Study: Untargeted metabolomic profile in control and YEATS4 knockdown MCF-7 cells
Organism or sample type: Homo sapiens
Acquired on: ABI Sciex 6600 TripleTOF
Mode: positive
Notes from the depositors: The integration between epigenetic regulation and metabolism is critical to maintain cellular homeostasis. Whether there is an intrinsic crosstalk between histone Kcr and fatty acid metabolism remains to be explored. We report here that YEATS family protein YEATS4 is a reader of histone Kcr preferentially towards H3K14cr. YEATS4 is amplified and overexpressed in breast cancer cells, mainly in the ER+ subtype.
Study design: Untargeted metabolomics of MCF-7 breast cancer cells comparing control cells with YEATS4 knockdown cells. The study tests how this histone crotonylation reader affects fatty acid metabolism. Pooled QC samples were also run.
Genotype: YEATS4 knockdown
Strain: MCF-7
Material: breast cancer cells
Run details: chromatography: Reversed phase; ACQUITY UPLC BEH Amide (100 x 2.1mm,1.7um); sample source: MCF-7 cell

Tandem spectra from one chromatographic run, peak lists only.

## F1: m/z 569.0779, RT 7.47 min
strong (>30%): 136.0667 231.0520 428.0464 551.1619
medium (5-30%): 131.1158 140.8222 146.0702 177.0372 178.0278 182.9631 185.8698 191.0809 192.8821 201.1528 206.0598 244.0471 245.0668 262.0634 288.0800 289.0110 303.7393 306.0804 308.0999 421.1139 422.1037 430.1046 476.1328 494.1382

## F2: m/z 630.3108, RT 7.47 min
strong (>30%): 276.8354 417.1836 427.0032 428.0639 569.3236 630.3190
medium (5-30%): 57.9825 72.0806 82.0933 123.9492 148.8948 168.9270 177.0428 184.0674 189.1180 209.8638 213.1483 244.1151 261.2177 261.9837 309.0479 330.1801 348.0880 370.0746 374.0351 401.0583 422.0950 434.3763

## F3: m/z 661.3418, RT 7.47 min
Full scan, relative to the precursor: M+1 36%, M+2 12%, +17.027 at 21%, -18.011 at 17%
strong (>30%): 661.3351
medium (5-30%): 102.0573 123.0621 129.1152 187.1115 240.1134 243.1587 263.7724 272.2295 308.1246 312.1638 327.3134 343.1214 348.0486 350.4176 351.1441 386.2362 404.2280 415.0565 428.0464 445.1894 448.7727 458.9792 465.9940 487.3233 514.2673 522.2111 526.9525

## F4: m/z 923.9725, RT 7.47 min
strong (>30%): 152.8686 155.0903 159.0816 164.0187 177.1718 185.1080 204.9457 288.1921 303.1077 315.8969 347.1814 350.1861 354.0601 355.1928 361.3001 374.7040 379.0447 428.2006 433.2142 468.4607 486.2412 524.0948 615.9288 626.5916 650.3544 661.3315 664.1572 839.4285

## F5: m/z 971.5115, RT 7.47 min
strong (>30%): 43.0229 160.0935 177.8665 178.9045 185.1003 204.0995 273.2902 304.1534 335.7551 336.7009 396.9849 421.2235 435.2115 445.2220 446.2100 465.6725 484.2382 506.2357 524.1655 537.8055 631.3038 650.7990 682.6173 688.4717 690.3868 696.6711 697.9144 719.0413

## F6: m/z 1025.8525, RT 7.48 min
strong (>30%): 179.0079 202.1986 205.1791 214.9350 248.2407 261.1791 271.9328 276.1250 335.1502 389.1888 417.2238 418.1946 432.2173 462.1763 469.3858 510.7802 528.2081 557.3722 619.9778 631.2543 638.5527 644.0156 668.0418 680.1081 689.3901 696.5599 742.3737 839.4937

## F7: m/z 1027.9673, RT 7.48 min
strong (>30%): 136.0847 226.1225 432.2232 568.7906 631.3497 665.1499 843.2195 888.4729 912.0523 936.4867 1010.1951 1026.4204
medium (5-30%): 233.7773 283.2250 317.1746 328.1148 348.1772 354.1950 362.9609 373.9726 441.2336 458.3261 468.7405 482.1314 712.3190 718.3857 720.0441 742.3583

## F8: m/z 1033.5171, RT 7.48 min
strong (>30%): 129.8813 184.0788 257.9797 497.7781 1028.0150 1028.3619 1028.5287 1033.5061
medium (5-30%): 156.0562 173.8504 185.9713 201.1189 219.2357 283.1541 330.3205 389.1860 407.3789 415.2082 417.2209 428.3372 432.2086 447.3715 455.7093 457.3788 528.1920 533.1907 544.5107 676.1520

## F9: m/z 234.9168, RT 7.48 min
strong (>30%): 56.0501 84.0814 123.0574 124.0618
medium (5-30%): 45.0323 57.0360 69.0385 74.0615 80.0472 82.0666 85.0546 86.0607 94.9997 102.0558 111.0450 112.0469 113.0443 118.9270 132.0669 134.1032 136.0649 136.9401 145.1679 148.1103 156.0789 156.8172 162.0590 201.1527

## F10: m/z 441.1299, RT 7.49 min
strong (>30%): 134.0267 162.0250 179.0586 225.0986 273.1158 291.1315 361.0862
medium (5-30%): 77.9314 97.8966 102.0600 110.0668 122.0803 123.0574 124.0603 130.0574 136.0502 144.8464 151.0805 180.0491 194.0881 202.7624 208.0820 209.0663 231.0518 256.0869 308.3761 343.0821 423.1666

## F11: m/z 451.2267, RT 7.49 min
strong (>30%): 41.9766 129.1023 136.0666 138.0623 170.0576 180.1095 181.0746 200.9375 201.0451 216.9898 217.9929 220.1104 229.0418 238.0619 243.8076 246.1790 248.1343 251.1007 262.0177 273.1019 276.0757 283.1208 285.0536 287.9534 291.1219 304.0576 331.1919 361.0889

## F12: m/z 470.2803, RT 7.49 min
strong (>30%): 84.0827 470.2811
medium (5-30%): 97.0322 130.0558 189.0425 208.0678 226.0865 238.0814 256.1004 274.1061 291.0811 386.1227 434.1329
weak (<5%): 128.0776 143.9884 145.1019 146.1058 162.0286 170.0357 179.0511 186.0325 247.0772 269.0642 287.0764 311.0868 341.0936 349.1268 416.1363

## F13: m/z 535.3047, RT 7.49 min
strong (>30%): 42.9345 84.0827 86.0959 116.0768 117.0752 130.0526 176.0679 184.0710 208.0576 226.0801 238.0684 243.0578 243.1629 274.0898 308.1046 329.2050 351.3361 369.8338 378.0819 386.1420 392.8680 421.1540 431.1659 462.0551 465.0901 470.2658 486.0240 535.2985

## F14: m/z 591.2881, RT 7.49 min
strong (>30%): 184.0806 200.9275 244.0491 250.1062 314.9781 438.0479 450.0207 573.1288
medium (5-30%): 106.0495 129.0992 135.9256 136.8562 169.0347 171.0782 191.0322 202.1905 240.1067 254.8402 264.8644 284.1361 288.2038 290.0271 332.9974 342.0338 351.9528 365.1541 391.6794 402.3988

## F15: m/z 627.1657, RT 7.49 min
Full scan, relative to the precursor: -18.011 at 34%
strong (>30%): 95.1148 133.0669 136.0469 177.0502 180.2340 231.0497 246.0819 276.0244 346.0587 355.0760 383.0524 389.1303 413.1486 421.0963 436.1058 475.1026 483.2488 490.0507 494.1941 498.1070 519.9491 529.1190 531.2094 550.1622 554.7438 565.1627 593.8153 620.5444

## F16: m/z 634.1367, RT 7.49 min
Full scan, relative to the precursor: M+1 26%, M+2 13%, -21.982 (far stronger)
strong (>30%): 572.1301
medium (5-30%): 443.0773
weak (<5%): 330.0854 528.1400 554.1349 555.0947 634.1279

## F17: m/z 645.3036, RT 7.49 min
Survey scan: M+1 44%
strong (>30%): 572.1334
medium (5-30%): 190.9370 395.1890 443.0951 512.2738
weak (<5%): 66.8894 142.0338 184.0748 207.0433 227.1146 246.0621 269.7908 274.9467 284.1361 330.0649 339.0566 382.1205 387.0511 393.7041 413.1715 444.2585 466.2576 474.2147 477.1327 477.4151 490.3899 494.2503 502.6717

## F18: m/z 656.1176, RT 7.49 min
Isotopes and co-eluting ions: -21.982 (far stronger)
strong (>30%): 465.0688 594.1236 656.1118
medium (5-30%): 48.0404 86.0998 191.7963 243.0512 244.1018 254.9749 268.1406 347.2335 352.0793 411.7444 422.4557 428.0403 460.0695 479.5609 492.0251 527.1005 550.1425 556.3271 576.0968 596.3454 638.1119 639.2556 645.1605 645.3675 648.3306

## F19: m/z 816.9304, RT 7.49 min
strong (>30%): 91.1131 184.0768 206.0637 271.0874 302.1492 323.9277 351.0359 358.8438 365.7533 374.7010 386.1834 411.1486 412.3064 444.2437 469.2455 475.0720 489.2733 513.1521 528.1658 535.2888 557.0401 560.2721 561.0574 561.3238 582.6322 589.2795 594.1064 816.9416

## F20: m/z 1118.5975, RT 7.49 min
strong (>30%): 1118.6140
medium (5-30%): 48.9614 77.9227 125.8701 132.9502 151.9541 158.1381 172.9250 174.7891 192.9444 223.0769 224.8077 263.9366 277.2726 347.2230 354.8563 358.1679 362.1632 406.8201 416.0331 467.8035 468.2566 495.9264 529.3679 540.4188 578.2644 690.2571 711.4374

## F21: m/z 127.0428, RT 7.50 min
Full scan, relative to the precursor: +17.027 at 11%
strong (>30%): 44.0513 46.9547 47.0626 48.9594 51.0282 54.9612 59.0457 61.9653 62.9048 65.9731 67.9928 71.9732 75.9456 80.0284 81.0475 81.8961 84.0724 85.0585 91.9751 100.0990 101.9480 106.9444 107.9116 108.9052 109.0431 109.8885 110.0787 116.0344

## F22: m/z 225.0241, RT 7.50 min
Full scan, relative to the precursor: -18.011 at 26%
strong (>30%): 90.0178 96.0808
medium (5-30%): 42.0295 43.0193 44.0513 53.0383 69.0339 70.0665 79.0583 81.0348 82.0653 83.0012 85.0326 88.0236 91.0635 92.0330 98.9829 101.0136 105.0360 109.0313 111.0066 113.1117 122.1021 127.0412 134.0626 136.0273 139.1263 207.1526

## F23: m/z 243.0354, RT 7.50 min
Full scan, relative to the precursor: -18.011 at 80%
strong (>30%): 68.0519 69.0327 71.0498 80.9766 82.0679 98.9871 110.0742 140.0195
medium (5-30%): 70.0688 85.0300 86.0334 96.0849 97.0309 100.9797 102.0615 109.0328 112.0217 122.0803 123.0559 127.0460 135.0571 136.0208 163.0787 166.0660 168.1115 169.0531 181.0671 184.0864

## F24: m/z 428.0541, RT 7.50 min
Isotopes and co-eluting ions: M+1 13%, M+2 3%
strong (>30%): 136.0650
medium (5-30%): 348.0827
weak (<5%): 97.0295

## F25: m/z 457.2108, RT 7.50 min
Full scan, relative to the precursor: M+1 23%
strong (>30%): 136.0634
medium (5-30%): 184.0826 227.1084 261.0338 348.0880 360.1497 427.8546 457.2136
weak (<5%): 41.9849 70.0676 97.0309 97.8772 98.0580 119.9284 126.0579 134.0447 142.0172 145.8240 152.0859 171.0819 182.0670 194.1000 213.9328 245.0602 256.1073 273.8946 276.1227 276.9266

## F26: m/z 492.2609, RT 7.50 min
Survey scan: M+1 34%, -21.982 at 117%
strong (>30%): 492.2562
medium (5-30%): 184.0807 185.0869 272.1414 289.1830 372.2189 457.2166 474.2456 475.2346
weak (<5%): 70.0782 72.0662 81.8694 87.0610 101.8855 135.1175 146.9616 158.0958 172.0484 175.1257 181.0482 187.9910 213.0847 216.1151 255.1277 267.0442 311.3399 317.1520 325.1685

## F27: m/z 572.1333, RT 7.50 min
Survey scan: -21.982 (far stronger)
strong (>30%): 443.0747 572.1371
medium (5-30%): 70.0676 127.1204 138.9158 148.0625 165.1040 184.0788 192.9074 211.0932 213.0908 219.0630 229.1057 252.9951 255.1119 256.1545 272.1483 276.1904 278.0784 279.7495 296.0924 299.0111 305.1493 326.8813 333.2747 457.1865 475.2408 492.2655

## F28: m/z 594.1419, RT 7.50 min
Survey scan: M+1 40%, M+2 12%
strong (>30%): 177.0409 421.1024
medium (5-30%): 145.0630 177.2130 184.0540 187.0884 193.0695 195.9822 211.0300 213.0990 215.0689 231.0499 232.0699 233.8783 235.0274 243.0535 245.0690 253.7132 259.1118 271.0367 275.0261 285.0562 288.0776 306.0903 318.0813 475.1152 519.1229 550.1461

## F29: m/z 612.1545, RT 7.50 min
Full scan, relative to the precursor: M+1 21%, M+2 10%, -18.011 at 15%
strong (>30%): 177.0390 421.1053 550.1461
medium (5-30%): 211.0769 231.0520 243.0491 245.0668 275.0261 306.0903 318.0763 475.1121
weak (<5%): 130.0543 136.0421 235.0274 271.0274 288.0728 308.1024 346.0589 487.1124 537.1082

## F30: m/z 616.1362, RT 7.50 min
strong (>30%): 177.0390 421.1053 475.1183 550.1461
medium (5-30%): 179.0361 231.0520 235.0317 243.0470 245.0822 275.0308 306.0903 308.1024 318.0788 322.0740 355.0922 385.0770 424.1041 479.1120 487.1124 532.1430 533.1096 537.1147 554.1485 572.1439 612.1607
weak (<5%): 178.0352 180.0417 181.0614

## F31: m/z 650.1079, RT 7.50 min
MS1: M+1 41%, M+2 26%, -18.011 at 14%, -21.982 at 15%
strong (>30%): 588.1001
medium (5-30%): 346.0562 459.0545 513.0569 571.0720 632.0809 650.1071
weak (<5%): 92.1112 139.1611 156.8982 173.0286 184.0750 260.8499 285.3410 295.7684 307.7596 310.7748 312.0197 320.0896 344.0513 360.2911 363.9388 364.0756 376.8371 390.0043 390.1292 393.7043 410.1180

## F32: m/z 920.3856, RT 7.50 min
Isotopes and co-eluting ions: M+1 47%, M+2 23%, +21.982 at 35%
strong (>30%): 451.2143 920.3772
medium (5-30%): 43.9907 114.8612 135.9224 140.1526 195.9979 248.1455 290.0871 308.1147 350.1861 361.2975 366.1487 433.2259 532.7851 561.3508 565.2700 577.2817 588.0864 588.7682 595.2480 596.1639 607.7146 613.2844 616.6719 650.1251 673.2571 856.8104

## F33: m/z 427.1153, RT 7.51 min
strong (>30%): 86.0973 130.0543 177.0372 231.0520 244.0515 298.0617
medium (5-30%): 97.0309 104.1134 122.0276 131.0483 136.0650 137.0718 145.0647 154.0053 178.0052 181.0652 184.0788 195.0370 199.0733 235.0274 288.0824 350.0388 352.0796 368.0443 409.1054
weak (<5%): 70.0665 179.0493 256.0961

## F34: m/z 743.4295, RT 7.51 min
strong (>30%): 743.4271
medium (5-30%): 177.0409 244.0493 426.9974
weak (<5%): 70.0629 72.0806 105.0720 184.0788 224.2330 248.1699 264.9561 268.1707 271.1801 298.0593 327.1736 328.1275 410.2546 412.7662 497.7875 540.3179 560.2924 588.7785 603.0603 604.0443 632.1197 700.1028 709.1493 738.9199

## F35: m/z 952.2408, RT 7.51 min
strong (>30%): 743.4232 743.6761 952.2371
medium (5-30%): 85.9591 282.0838 325.1482 360.0777 368.1064 369.7692 371.7608 378.0739 380.4222 440.2688 442.2527 571.2903 659.2839 676.8135 683.8442 713.0994 735.8822 743.9521 756.1260 762.7952 854.0523 854.1673 872.9622 899.5916 908.4482

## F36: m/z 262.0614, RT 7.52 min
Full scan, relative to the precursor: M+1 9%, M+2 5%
strong (>30%): 86.0986 184.9742
medium (5-30%): 71.0759 158.9575 202.9848
weak (<5%): 60.0815 166.9619 244.0493 262.0634

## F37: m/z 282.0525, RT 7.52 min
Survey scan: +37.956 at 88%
strong (>30%): 86.0973 104.1105 162.9495 184.9722
medium (5-30%): 56.0491 60.0815 71.0735 74.0615 97.0309 98.0636 102.0587 120.0716 140.9490 144.0728 158.9575 166.9619 184.0788 200.0998 202.9808 244.0471 246.1064
weak (<5%): 69.0327 85.0300 112.0470 116.0723 125.0029 127.0444 132.0654

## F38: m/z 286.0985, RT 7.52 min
strong (>30%): 86.0986 209.0116
medium (5-30%): 56.0501 60.0837 70.0665 71.0747 104.1091 158.9558 166.0661 184.9761 206.1264 227.0195 268.0856
weak (<5%): 74.0615 84.0828 107.9569 114.0718 117.0586 120.0501 124.0745 128.0571 130.0912 137.0553 166.9547 182.9917 184.0807 190.9935 202.9888

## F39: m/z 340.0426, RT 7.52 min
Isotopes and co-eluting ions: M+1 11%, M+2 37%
strong (>30%): 86.0973 262.9560
medium (5-30%): 130.0527 131.0483 184.0769 185.0831 218.9279 236.9402 280.9638 322.0261 340.0409
weak (<5%): 60.0837 70.0641 71.0782 81.0323 84.0467 87.1017 104.1077 109.0313 123.0575 125.0045 127.0492 155.0833 156.0755 166.0679 178.9516 181.0709 199.0793

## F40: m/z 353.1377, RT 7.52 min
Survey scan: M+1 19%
strong (>30%): 184.0807
medium (5-30%): 86.1012 125.0029
weak (<5%): 60.0815

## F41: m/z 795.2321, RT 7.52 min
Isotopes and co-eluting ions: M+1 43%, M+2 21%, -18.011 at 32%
strong (>30%): 184.0807
weak (<5%): 134.0854 136.0814 367.1633 463.0317 601.3602

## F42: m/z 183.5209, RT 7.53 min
strong (>30%): 86.0999 98.9885 125.0045
medium (5-30%): 45.0362 60.0826 71.0759 104.1120
weak (<5%): 56.0512 80.9766 166.0661

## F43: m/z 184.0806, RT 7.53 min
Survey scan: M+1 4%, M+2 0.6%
strong (>30%): 86.0986 98.9871 125.0045
medium (5-30%): 45.0352 60.0826 71.0747 104.1105
weak (<5%): 166.0697 184.0807

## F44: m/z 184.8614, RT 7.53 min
strong (>30%): 86.0999 87.1030 98.9871 125.0045 126.0058
medium (5-30%): 45.0352 60.0815 61.0867 71.0747 72.0770 105.1124
weak (<5%): 46.0386 56.0501 80.9754 104.1091 167.0709

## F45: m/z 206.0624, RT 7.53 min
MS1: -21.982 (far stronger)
strong (>30%): 86.0973 87.1043 98.9857 124.9998
medium (5-30%): 56.0491 57.0552 61.0856 71.0735 72.0770 80.9779 84.0802 104.1120 105.1095 126.0074 146.9821 167.0764 185.0793
weak (<5%): 54.0358 59.0759 60.0847 70.0794 74.0615 83.0012 88.0249 99.9936 113.0280 124.0212 131.9556

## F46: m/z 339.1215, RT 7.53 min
strong (>30%): 184.0788
medium (5-30%): 86.0960
weak (<5%): 60.0815 125.0076 155.0851 181.0634 256.1074

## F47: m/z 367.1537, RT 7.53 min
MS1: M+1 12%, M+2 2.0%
strong (>30%): 184.0807
medium (5-30%): 104.1105
weak (<5%): 86.0986 125.0045

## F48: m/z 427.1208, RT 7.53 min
strong (>30%): 184.0807 244.0515
medium (5-30%): 86.0986 104.1120 125.0029 177.0372 231.0563 298.0593 350.0284 368.0444 409.1111
weak (<5%): 72.0818 98.9857 122.0276 130.0575 136.0699 137.0701 195.0351 198.0970 199.0733 200.9416 209.0157 235.0231 259.1367 338.0354 347.0453 352.0744 427.1253

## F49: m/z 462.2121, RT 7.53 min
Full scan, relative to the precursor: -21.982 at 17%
strong (>30%): 244.0493 341.0316 347.1736 462.2126
medium (5-30%): 70.0665 72.0794 73.0491 85.0922 86.0999 113.0698 122.0353 130.0575 132.0686 147.0673 152.0582 173.0564 184.0826 197.1210 230.9175 231.0563 235.0296 269.1313 273.1300 287.1172 294.1320 329.1773 350.0310 368.0471

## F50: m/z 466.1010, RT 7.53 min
strong (>30%): 146.9821 184.0807 206.0659 234.0524 250.1064 255.0604 259.0960 273.0696 341.0290 445.1776 462.2005
medium (5-30%): 112.0559 130.0575 142.0423 155.0133 162.0233 171.1941 173.0767 216.0429 216.9155 226.9623 257.0776 260.1445 274.0435 281.9375 301.9491 312.1414 319.0847

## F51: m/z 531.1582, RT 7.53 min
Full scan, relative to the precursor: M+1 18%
strong (>30%): 184.0807
weak (<5%): 86.0947
